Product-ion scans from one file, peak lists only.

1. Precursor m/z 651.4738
87.045:41; 117.091:41; 133.086:100; 161.117:26; 177.112:86; 309.191:28; 327.202:29; 601.474:23

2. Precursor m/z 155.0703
79.055:57; 87.045:53; 105.070:100

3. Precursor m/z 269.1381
121.065:100; 204.115:30; 219.138:40

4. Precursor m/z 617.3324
130.087:46; 177.113:100; 221.138:40; 327.201:59; 567.332:36

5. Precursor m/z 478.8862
87.045:100; 103.054:99; 128.636:88; 428.886:80

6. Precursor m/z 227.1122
105.070:100; 133.086:34; 177.112:26

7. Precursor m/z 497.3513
113.066:26; 115.076:100; 157.086:31; 173.117:24; 287.858:24; 447.351:27

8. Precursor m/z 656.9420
133.086:100; 177.112:84; 199.125:54; 283.175:34; 327.201:29; 606.942:29

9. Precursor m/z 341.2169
57.034:63; 87.045:27; 99.081:61; 115.076:95; 135.102:35; 158.118:95; 213.150:39; 291.217:100

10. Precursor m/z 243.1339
96.045:98; 110.060:100; 124.076:50; 143.073:24; 193.134:48

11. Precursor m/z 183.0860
103.054:24; 105.070:100; 133.086:27

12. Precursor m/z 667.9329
117.091:42; 133.086:100; 144.077:41; 166.090:59; 188.103:78; 221.139:30; 232.130:77; 276.156:41; 336.257:44; 358.270:35; 609.420:43; 617.933:53
